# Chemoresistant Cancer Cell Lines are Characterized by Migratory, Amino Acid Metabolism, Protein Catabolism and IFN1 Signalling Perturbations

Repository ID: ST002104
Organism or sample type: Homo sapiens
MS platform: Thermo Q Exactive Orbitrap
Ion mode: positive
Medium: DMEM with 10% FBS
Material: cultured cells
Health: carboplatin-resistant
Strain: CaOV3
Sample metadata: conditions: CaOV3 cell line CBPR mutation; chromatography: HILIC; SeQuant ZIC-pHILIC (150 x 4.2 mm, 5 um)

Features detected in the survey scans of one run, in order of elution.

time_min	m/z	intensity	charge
13.30	948.7799	1.1e6	-
13.30	675.3406	8.9e5	-
13.30	1137.2424	8.7e5	-
13.32	1032.7671	1.3e6	-
13.33	1053.2581	1.2e6	-
13.33	1209.7338	9.8e5	-
13.36	601.8477	1.3e6	-
13.36	250.0097	1.1e6	-
13.36	236.1502	1.0e6	-
13.36	1022.2584	9.7e5	-
13.36	149.0268	8.6e5	-
13.38	188.0354	3.6e6	-
13.39	210.0175	1.5e6	-
13.39	342.8865	9.3e5	-
13.41	104.0708	1.7e6	-
13.42	128.9574	5.3e6	-
13.42	1167.7396	1.1e6	-
13.42	88.9790	1.0e6	-
13.44	128.9351	2.2e6	-
13.44	320.9047	1.3e6	-
13.44	563.8928	9.6e5	-
13.44	144.9703	8.9e5	-
13.45	764.8690	1.4e6	-
13.45	404.8869	1.0e6	-
13.47	1016.8163	9.6e5	-
13.48	128.9345	1.5e6	-
13.48	404.7341	9.0e5	-
13.50	644.9463	1.4e6	-
13.50	890.8419	1.3e6	-
13.50	1042.8747	1.0e6	-
13.51	622.9641	3.6e6	-
13.51	1148.8407	1.2e6	-
13.51	498.9646	1.1e6	-
13.51	932.8350	9.0e5	-
13.53	282.1184	1.8e6	-
13.53	247.0166	1.1e6	-
13.53	274.0905	1.1e6	-
13.54	304.1005	2.1e6	-
13.54	728.9277	1.4e6	-
13.54	848.8511	1.4e6	-
13.54	963.8344	1.0e6	-
13.54	837.8596	1.0e6	-
13.54	1058.8086	1.0e6	-
13.54	225.0347	9.4e5	-
13.54	921.8417	8.6e5	-
13.56	128.9404	2.3e6	-
13.56	309.0171	1.9e6	-
13.56	204.0870	1.0e6	-
13.56	780.8332	1.0e6	-
13.57	154.9469	2.8e6	-
13.57	180.0868	2.2e6	-
13.57	790.9292	1.7e6	-
13.57	980.8733	1.5e6	-
13.57	128.9923	1.3e6	-
13.57	874.9093	9.9e5	-
13.57	1126.8567	9.7e5	-
13.57	86.5365	9.3e5	-
13.57	958.8915	9.0e5	-
13.57	879.8525	9.0e5	-
13.59	244.0791	2.1e6	-
13.59	812.9104	1.5e6	-
13.59	1064.8575	1.4e6	-
13.59	795.8688	1.3e6	-
13.59	198.9956	1.2e6	-
13.59	722.8784	1.2e6	-
13.59	948.7852	1.2e6	-
13.59	1142.7895	8.9e5	-
13.60	152.9486	5.3e6	-
13.60	560.9640	2.2e6	-
13.60	806.8619	1.3e6	-
13.60	974.8264	1.2e6	-
13.60	864.7898	1.1e6	-
13.60	250.1609	1.1e6	-
13.60	753.8783	1.0e6	-
13.60	843.8057	9.7e5	-
13.62	706.9462	2.6e6	-
13.62	233.1068	2.0e6	-
13.63	896.8915	1.5e6	-
13.65	403.8861	1.2e6	-
13.66	128.9695	2.1e6	-
13.66	128.9348	1.3e6	-
13.66	189.0872	1.1e6	-
13.66	413.8597	1.1e6	-
13.66	348.0700	1.0e6	-
13.66	1209.7319	1.0e6	-
13.66	748.8325	8.9e5	-
13.68	708.0804	2.1e6	-
13.68	206.0556	1.2e6	-
13.69	332.5619	2.8e6	-
13.69	690.0058	1.2e6	-
13.69	970.7750	9.0e5	-
13.71	686.0976	3.6e6	1
13.71	773.9877	1.0e6	-
13.71	544.0243	9.8e5	-
13.71	376.0589	9.1e5	-
13.72	123.0554	2.4e6	-
13.72	438.0598	1.8e6	-
13.72	460.0417	1.4e6	-
13.72	1262.7145	1.4e6	-
13.72	927.7878	9.1e5	-
13.74	354.0770	4.9e6	-
13.74	522.0431	1.0e6	-
13.74	823.7963	8.6e5	-
13.75	310.1134	2.5e6	-
13.75	333.0984	1.3e6	-
13.75	770.3096	1.0e6	-
13.75	792.0615	1.0e6	-
13.77	258.0030	1.3e6	-
13.77	86.0957	1.1e6	-
13.80	221.0183	3.9e6	-
13.80	761.3975	1.3e6	-
13.80	303.0777	1.3e6	-
13.80	721.9843	1.3e6	-
13.80	284.1066	1.3e6	-
13.80	948.7726	1.1e6	-
13.80	803.3900	1.0e6	-
13.80	86.5364	8.6e5	-
13.82	700.0040	2.7e6	-
13.82	124.9999	2.5e6	-
13.82	532.0397	1.8e6	-
13.82	638.0031	1.3e6	-
13.82	128.9925	1.2e6	-
13.82	554.0218	1.2e6	-
13.82	874.3044	1.0e6	-
13.82	805.9667	8.6e5	-
13.83	470.0390	2.4e6	-
13.83	258.1469	1.4e6	-
13.83	719.4074	1.3e6	-
13.83	86.0966	1.3e6	-
13.83	666.4263	1.2e6	-
13.83	430.0206	1.1e6	-
13.85	258.0818	4.4e6	-
13.85	258.0875	3.9e6	-
13.85	104.1070	2.8e6	-
13.85	616.0215	1.7e6	-
13.85	169.9495	1.7e6	-
13.85	537.1962	1.4e6	-
13.85	257.9957	1.0e6	-
13.86	408.0383	1.6e6	-
13.86	833.7860	1.2e6	-
13.86	324.0560	1.1e6	-
13.86	708.4146	1.0e6	-
13.86	845.3792	1.0e6	-
13.88	198.9745	2.7e6	-
13.88	381.9040	2.5e6	-
13.88	342.0665	2.3e6	-
13.88	386.0563	1.8e6	-
13.88	790.3229	1.7e6	-
13.88	783.9852	1.2e6	-
13.88	677.4162	1.2e6	-
13.88	1075.7403	9.3e5	-
13.89	1095.2494	1.4e6	-
13.91	864.7931	1.4e6	-
13.91	447.8506	1.0e6	-
13.92	696.8177	1.4e6	-
13.92	169.9801	9.8e5	-
13.94	118.0864	3.7e6	-
13.94	527.8875	3.5e6	-
13.94	128.9359	2.4e6	-
13.94	703.4995	9.4e5	-
13.95	227.0504	1.7e6	-
13.95	370.0132	1.2e6	-
13.95	780.8323	1.1e6	-
13.95	318.1297	1.0e6	-
13.97	948.7802	1.5e6	-
13.97	748.3313	1.3e6	-
13.97	1179.2338	1.1e6	-
13.97	950.7398	1.1e6	-
13.98	1031.7788	2.0e6	-
13.98	875.7757	1.0e6	-
13.98	1127.7200	9.7e5	-
13.98	98.3104	9.6e5	-
14.00	874.3041	1.4e6	-
14.00	88.9791	1.3e6	-
14.01	1189.7256	2.7e6	-
14.01	696.8551	1.1e6	-
14.03	843.3041	1.8e6	2
14.03	147.9982	1.6e6	-
14.03	1138.7418	1.5e6	-
14.03	780.8081	1.2e6	-
14.03	353.0933	1.1e6	-
14.03	373.7338	1.1e6	-
14.03	938.2779	9.6e5	-
14.03	1064.2516	9.2e5	-
14.04	698.7941	3.7e6	-
14.04	1116.7380	2.0e6	-
14.04	128.9150	1.3e6	-
14.04	907.7792	1.0e6	-
14.04	86.5364	9.3e5	-
14.06	747.8303	4.6e6	1
14.06	999.7771	3.0e6	-
14.06	331.1112	2.1e6	-
14.06	969.2785	1.6e6	-
14.06	1200.7202	1.3e6	-
14.06	236.9221	1.2e6	-
14.06	415.2236	1.2e6	-
14.06	874.8053	9.8e5	-
14.07	831.8125	4.6e6	1
14.07	1032.7648	1.9e6	-
14.07	864.7850	1.8e6	-
14.07	601.8481	1.7e6	-
14.07	759.8215	1.1e6	-
14.07	1043.7400	1.0e6	-
14.07	1264.6878	9.6e5	-
14.07	1022.2611	9.5e5	-
14.07	443.9049	9.3e5	-
14.07	980.2681	9.1e5	-
14.09	957.7851	3.7e6	1
14.09	895.7852	3.1e6	-
14.09	1147.7334	3.1e6	-
14.09	1167.7409	1.4e6	-
14.09	916.2960	1.3e6	-
14.09	88.9789	1.3e6	-
14.09	1222.7221	1.3e6	-
14.09	404.7342	1.2e6	-
14.09	675.3403	1.0e6	-
14.09	572.8518	9.3e5	-
14.10	801.3137	1.9e6	-
14.10	643.8384	1.8e6	-
14.10	1116.7466	1.7e6	-
14.10	261.1443	1.3e6	-
14.10	190.9540	1.3e6	-
14.10	202.0688	1.3e6	-
14.10	896.2868	1.2e6	-
14.10	559.8564	1.1e6	-
14.10	664.3502	1.0e6	-
14.10	381.8795	9.5e5	-
14.10	1148.2319	9.1e5	-
14.10	104.0084	8.8e5	-
14.12	915.7949	4.2e6	1
14.12	633.8503	2.6e6	-
14.12	398.8853	1.9e6	-
14.12	927.2866	1.7e6	-
14.12	177.0694	1.3e6	-
14.12	284.0802	1.1e6	-
14.13	1041.7688	2.4e6	-
14.13	958.2858	1.3e6	2
14.13	86.5364	1.0e6	-
14.13	1221.2221	1.0e6	-
14.15	705.8389	4.7e6	1
14.15	789.8211	4.7e6	-
14.15	1198.7443	3.7e6	1
14.15	979.7676	3.1e6	-
14.15	1115.7620	1.8e6	-
14.15	170.9503	1.1e6	-
14.15	1209.7321	1.1e6	-
14.15	1000.2758	9.5e5	-
14.15	144.9941	9.2e5	-
14.15	144.9703	8.9e5	-
14.16	873.8033	4.5e6	-
14.16	811.8029	4.2e6	-
14.16	853.7933	3.8e6	-
14.16	1231.7149	2.0e6	-
14.16	275.9139	2.0e6	-
14.16	282.1199	2.0e6	1
14.16	88.9787	1.3e6	-
14.16	1190.2255	1.1e6	-
14.16	1106.2403	9.8e5	-
14.18	208.9386	5.4e6	-
14.18	926.7859	5.2e6	-
14.18	1010.7683	5.0e6	-
14.18	1074.7412	4.0e6	-
14.18	937.7765	3.7e6	-
14.18	530.8287	3.7e6	-
14.18	663.8477	3.5e6	-
14.18	1242.7079	3.0e6	-
14.18	158.1655	2.9e6	-
14.18	928.7583	2.1e6	-
14.18	863.8146	1.9e6	-
14.18	844.7745	1.8e6	-
14.18	634.8525	1.4e6	-
14.18	696.8144	1.3e6	-
14.18	241.8811	1.3e6	-
14.18	770.3126	1.2e6	-
14.18	98.3102	1.0e6	-
14.19	358.8932	5.2e6	-
14.19	769.8106	3.7e6	-
14.19	1063.7499	3.0e6	1
14.19	947.7963	1.8e6	-
14.19	717.3314	1.3e6	-
14.19	243.8793	1.2e6	-
14.19	314.9031	1.0e6	-
14.19	749.8000	8.9e5	-
14.19	826.7396	8.6e5	-
14.21	906.7765	5.4e6	-
14.21	674.8382	4.3e6	-
14.21	990.7587	4.1e6	1
14.21	614.8104	3.7e6	-
14.21	727.8208	3.1e6	-
14.21	1105.7414	3.0e6	-
14.21	1262.7144	1.7e6	-
14.21	1096.7227	1.6e6	-
14.21	832.3136	1.4e6	-
14.21	1084.2582	9.9e5	-
14.21	306.0623	8.9e5	-
14.22	1094.7506	4.0e6	-
14.22	130.9579	3.2e6	-
14.22	685.8287	2.8e6	-
14.22	128.9699	2.7e6	-
14.22	1178.7340	2.6e6	-
14.22	128.9375	2.4e6	-
14.22	1221.7277	2.2e6	-
14.22	720.7757	1.7e6	-
14.22	382.9048	1.5e6	-
14.22	298.9226	1.3e6	-
14.22	917.7680	1.2e6	-
14.22	1011.7686	1.1e6	-
14.22	1075.7426	1.0e6	-
14.22	209.9727	9.8e5	-
14.22	938.7807	9.1e5	-
14.24	1158.7248	4.2e6	-
14.24	760.7937	3.0e6	-
14.24	695.8509	2.6e6	-
14.24	779.8329	2.3e6	-
14.24	1125.7508	2.0e6	-
14.24	885.2952	1.8e6	-
14.24	1012.7396	1.4e6	-
14.24	1137.2411	1.3e6	-
14.24	823.7967	1.2e6	-
14.24	791.7942	1.2e6	-
14.24	98.3106	1.0e6	-
14.24	812.3044	9.0e5	-
14.25	636.7919	3.1e6	-
14.25	128.9636	3.1e6	-
14.25	297.9218	2.2e6	-
14.25	782.7748	2.0e6	-
14.25	1083.7594	2.0e6	-
14.25	759.3217	1.6e6	-
14.25	1053.2594	1.4e6	-
14.25	128.9137	1.4e6	-
14.25	886.7951	1.3e6	-
14.25	1180.7063	1.3e6	-
14.25	804.7565	1.2e6	-
14.25	854.2951	1.1e6	-
14.27	486.8386	4.5e6	-
14.27	465.8869	1.8e6	-
14.27	90.0549	1.7e6	-
14.27	948.7721	1.6e6	-
14.27	927.7880	9.1e5	-
14.28	1021.7597	2.9e6	-
14.28	621.8562	2.3e6	-
14.28	528.8886	2.2e6	-
14.28	658.7751	1.9e6	-
14.28	579.8654	1.0e6	-
14.30	128.9436	2.8e6	-
14.30	341.8856	1.7e6	-
14.30	707.8106	9.8e5	-
14.30	1169.7139	8.8e5	-
14.31	806.8610	1.9e6	-
14.31	349.9561	1.4e6	-
14.31	612.8718	1.3e6	-
14.31	347.9577	1.2e6	-
14.31	466.8879	1.0e6	-
14.33	413.8612	1.7e6	-
14.33	932.8378	1.7e6	-
14.33	711.8884	1.7e6	-
14.33	1005.8279	1.4e6	-
14.33	974.8238	1.2e6	-
14.33	665.8204	1.2e6	-
14.33	259.0251	1.1e6	-
14.33	276.9148	1.1e6	-
14.33	88.9791	1.1e6	-
14.33	1222.7218	1.0e6	-
14.33	921.8451	9.5e5	-
14.33	235.0256	8.7e5	-
14.34	132.0602	3.5e6	-
14.34	132.1161	2.0e6	-
14.34	321.9976	1.9e6	-
14.34	890.8434	1.7e6	-
14.34	848.8490	1.7e6	-
14.34	323.9579	1.7e6	-
14.34	427.9879	1.7e6	-
14.34	817.8526	1.7e6	-
14.34	325.9562	1.5e6	-
14.34	114.0664	1.3e6	-
14.34	764.8685	1.3e6	-
14.34	943.8262	9.0e5	-
14.36	132.0904	4.4e6	-
14.36	573.9706	2.1e6	-
14.36	795.8697	1.8e6	-
14.36	595.9517	1.7e6	-
14.36	837.8595	1.6e6	-
14.36	236.9223	1.4e6	-
14.36	958.8901	1.3e6	-
14.36	679.9339	1.1e6	-
14.36	722.8780	1.0e6	-
14.36	901.8339	9.3e5	-
14.36	1210.8378	9.1e5	-
14.36	763.9159	8.7e5	-
14.37	132.0686	3.8e6	1
14.37	1064.8576	1.8e6	-
14.37	753.8791	1.7e6	-
14.37	344.0055	1.7e6	-
14.37	879.8513	1.5e6	-
14.37	1042.8728	1.4e6	-
14.37	718.8341	1.3e6	-
14.37	741.9344	1.3e6	-
14.37	796.7705	9.5e5	-
14.37	847.8968	9.3e5	-
14.37	1232.8221	9.1e5	-
